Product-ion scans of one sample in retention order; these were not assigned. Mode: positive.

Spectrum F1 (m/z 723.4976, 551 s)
119.0863 [55]; 135.1204 [36]; 147.1188 [82]; 161.1322 [43]; 171.1171 [39]
173.0455 [36]; 173.1307 [48]; 185.1312 [36]; 211.2047 [76]; 231.2073 [36]
241.1967 [57]; 257.1895 [41]; 259.2066 [232]; 260.2141 [57]; 275.1971 [59]
285.2417 [641]; 286.2456 [55]; 287.2463 [37]; 333.2405 [147]; 355.2339 [46]
493.2762 [38]; 541.4157 [36]; 543.4431 [64]; 544.4550 [50]; 559.4281 [108]
560.4413 [72]; 561.4500 [1000]; 562.4529 [355]; 563.4600 [71]; 639.4655 [43]
669.4691 [41]; 687.4828 [53]; 703.4887 [39]; 705.4915 [57]; 721.4894 [127]
723.4973 [88]

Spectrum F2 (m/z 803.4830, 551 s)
109.1070 [69]; 132.9841 [93]; 149.1316 [63]; 163.1139 [62]; 285.2365 [103]
303.1258 [71]; 303.1777 [64]; 314.2828 [89]; 331.1797 [112]; 331.2190 [71]
333.2043 [129]; 337.1753 [67]; 339.1397 [67]; 361.2390 [88]; 442.2849 [64]
469.2720 [110]; 495.2930 [181]; 497.3060 [300]; 498.3241 [100]; 507.4077 [114]
547.2380 [64]; 549.2516 [82]; 551.2842 [175]; 562.4534 [76]; 563.4762 [68]
573.2640 [105]; 579.3006 [73]; 606.4714 [100]; 631.5854 [75]; 695.4216 [70]
703.4011 [126]; 789.4963 [68]; 799.4976 [64]; 800.5418 [65]; 801.4736 [80]
803.4891 [1000]

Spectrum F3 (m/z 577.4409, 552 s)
94.0451 [129]; 107.0511 [100]; 121.0991 [210]; 123.1142 [89]; 145.0926 [96]
147.1177 [96]; 158.0917 [91]; 167.1042 [112]; 169.0985 [98]; 203.1448 [96]
211.2070 [100]; 219.1834 [114]; 219.2152 [102]; 227.1264 [108]; 228.1379 [94]
237.1130 [89]; 257.1900 [119]; 275.1985 [383]; 276.2047 [98]; 283.1981 [108]
285.0089 [98]; 285.2447 [1000]; 286.2446 [206]; 303.2434 [100]; 331.2234 [166]
349.2345 [611]; 350.2394 [150]; 367.1828 [110]; 390.2077 [102]; 542.9720 [91]
559.4301 [574]; 560.4335 [258]; 561.2868 [91]; 574.9194 [89]; 575.4553 [104]
577.4453 [260]

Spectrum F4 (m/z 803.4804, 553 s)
113.0212 [100]; 215.1400 [188]; 239.2428 [122]; 241.1431 [98]; 245.1930 [100]
251.0989 [110]; 261.0793 [110]; 269.1872 [120]; 275.1969 [98]; 281.0728 [110]
285.2447 [165]; 313.2753 [159]; 314.2939 [100]; 324.1890 [102]; 331.1876 [135]
333.1992 [131]; 375.2359 [102]; 469.2901 [102]; 493.2630 [102]; 495.2922 [351]
496.2905 [112]; 497.3023 [759]; 509.2744 [151]; 542.2954 [120]; 551.2815 [304]
552.2910 [165]; 573.2718 [173]; 589.4639 [100]; 703.4000 [222]; 704.4016 [467]
768.5106 [120]; 799.5349 [180]; 800.5233 [141]; 801.4115 [122]; 801.4666 [151]
803.4839 [1000]

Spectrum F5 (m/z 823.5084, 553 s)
137.0921 [63]; 147.1177 [64]; 162.1396 [81]; 188.0876 [68]; 197.1182 [68]
227.0604 [72]; 259.0836 [78]; 269.1905 [68]; 276.0557 [64]; 285.2416 [81]
286.2529 [67]; 309.2175 [84]; 310.0857 [85]; 313.2678 [138]; 314.2756 [63]
315.1870 [70]; 319.2611 [70]; 333.1713 [102]; 349.1606 [64]; 373.0962 [63]
378.2302 [63]; 387.1954 [68]; 441.2242 [92]; 443.2072 [68]; 459.2954 [81]
469.2831 [124]; 497.3139 [96]; 521.3207 [106]; 538.4246 [68]; 567.1987 [85]
669.4203 [100]; 679.3691 [72]; 820.5180 [75]; 821.4391 [84]; 821.5151 [266]
823.5156 [1000]

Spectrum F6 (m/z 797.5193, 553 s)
122.0679 [48]; 159.1114 [48]; 186.0888 [81]; 223.1289 [56]; 233.1594 [42]
259.0760 [45]; 259.1573 [43]; 281.0528 [47]; 285.2389 [69]; 286.2664 [47]
299.8475 [52]; 313.2873 [58]; 314.2862 [58]; 331.1935 [45]; 337.8449 [45]
374.2307 [41]; 396.2198 [41]; 414.2242 [106]; 415.2260 [48]; 455.3346 [48]
507.4060 [43]; 551.2836 [86]; 573.2646 [52]; 605.4747 [45]; 614.4883 [42]
617.4310 [45]; 621.3524 [46]; 657.4127 [56]; 670.3455 [46]; 710.4016 [52]
710.6312 [43]; 779.4113 [42]; 795.4691 [177]; 795.5304 [64]; 795.7184 [62]
797.5251 [1000]

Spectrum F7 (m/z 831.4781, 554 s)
149.0858 [47]; 149.1320 [62]; 161.1327 [61]; 164.1112 [51]; 219.1737 [72]
229.1441 [54]; 238.1585 [58]; 258.1939 [51]; 260.2085 [58]; 273.1816 [49]
299.0702 [80]; 313.2667 [48]; 339.1933 [66]; 340.1947 [114]; 349.2383 [56]
367.1519 [70]; 399.2109 [58]; 401.1451 [58]; 444.2586 [47]; 469.2739 [114]
472.3002 [54]; 495.2628 [46]; 502.3853 [47]; 520.4135 [52]; 535.2844 [74]
562.4368 [60]; 618.3402 [49]; 763.4967 [1000]; 764.4990 [415]; 765.5021 [155]
785.4792 [125]; 786.4918 [81]; 788.4702 [63]; 815.8875 [49]; 828.5594 [51]
829.5005 [118]

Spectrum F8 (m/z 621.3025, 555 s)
187.1362 [38]; 210.0603 [46]; 216.9202 [33]; 228.9645 [33]; 238.1982 [41]
247.1169 [41]; 285.2367 [48]; 296.1754 [36]; 313.2767 [40]; 315.2102 [39]
321.1471 [39]; 349.2156 [40]; 373.7451 [37]; 382.2233 [34]; 420.8725 [39]
472.5461 [41]; 489.2525 [70]; 491.2018 [36]; 506.2299 [46]; 517.2578 [59]
520.2662 [33]; 532.9485 [34]; 533.2747 [63]; 534.8655 [38]; 535.2696 [798]
536.2704 [282]; 537.2774 [39]; 538.2849 [42]; 538.3264 [33]; 557.4800 [33]
561.2469 [33]; 567.3537 [32]; 576.4598 [36]; 603.5337 [37]; 619.4714 [57]
621.3048 [1000]

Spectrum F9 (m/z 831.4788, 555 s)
136.0363 [115]; 163.0779 [154]; 163.1185 [102]; 174.0960 [107]; 202.0643 [115]
223.1349 [100]; 252.1303 [102]; 273.1863 [137]; 275.1270 [100]; 277.2151 [117]
313.2734 [166]; 314.2715 [119]; 361.2099 [104]; 392.1743 [113]; 430.1856 [117]
469.2787 [256]; 469.3125 [107]; 557.3099 [119]; 583.2404 [131]; 587.4332 [102]
591.3769 [109]; 603.4660 [137]; 650.4770 [166]; 694.4256 [100]; 700.3150 [121]
709.3096 [104]; 763.4976 [1000]; 764.4890 [555]; 764.5826 [117]; 765.4933 [158]
785.4727 [191]; 801.0098 [104]; 827.4116 [121]; 827.4860 [127]; 829.5131 [178]
831.4752 [141]

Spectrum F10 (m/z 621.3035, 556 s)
105.0737 [7]; 290.1532 [7]; 316.2461 [6]; 379.3196 [7]; 414.9485 [6]
433.1964 [11]; 435.2569 [14]; 447.2119 [27]; 448.2210 [12]; 460.2198 [8]
461.2350 [17]; 462.2398 [8]; 463.2509 [7]; 473.2283 [12]; 489.2665 [10]
490.2627 [16]; 492.2502 [6]; 506.2322 [30]; 507.2285 [15]; 507.2723 [41]
508.2712 [11]; 517.2566 [27]; 518.2638 [8]; 520.2438 [13]; 521.2446 [10]
533.2535 [16]; 534.2568 [8]; 535.2703 [582]; 536.2731 [230]; 537.2730 [80]
538.2800 [11]; 539.3611 [8]; 549.4944 [7]; 553.4281 [7]; 619.4312 [8]
621.3072 [1000]

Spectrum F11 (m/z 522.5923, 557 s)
142.9344 [52]; 172.1146 [58]; 177.0591 [76]; 209.1157 [52]; 213.1047 [73]
270.3166 [48]; 271.3257 [54]; 298.9966 [64]; 311.2914 [58]; 313.3059 [51]
315.1856 [61]; 345.2232 [77]; 355.2982 [57]; 365.1226 [61]; 381.2206 [86]
385.8961 [52]; 386.2479 [61]; 437.2374 [64]; 455.2875 [51]; 508.4049 [60]
508.4497 [58]; 519.2957 [89]; 519.3939 [51]; 520.3512 [55]; 520.5735 [108]
522.5942 [1000]

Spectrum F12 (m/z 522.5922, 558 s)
149.0640 [50]; 162.0863 [48]; 173.1552 [67]; 186.0820 [64]; 188.1038 [60]
242.1759 [56]; 242.2440 [50]; 249.2579 [48]; 257.0955 [59]; 270.3143 [57]
293.2013 [65]; 301.2268 [56]; 349.1975 [64]; 360.2356 [57]; 371.2614 [49]
385.1973 [68]; 411.1968 [53]; 433.2907 [48]; 456.8340 [63]; 481.2489 [56]
507.4056 [49]; 520.5884 [45]; 520.8207 [55]; 522.5949 [1000]

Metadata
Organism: Cyanobacteria
MS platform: maXis
Preparation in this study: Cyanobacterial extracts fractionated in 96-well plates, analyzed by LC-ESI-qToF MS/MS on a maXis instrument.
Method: LC-ESI-qToF MS/MS, maXis
Title: Cyanobacteria
MassIVE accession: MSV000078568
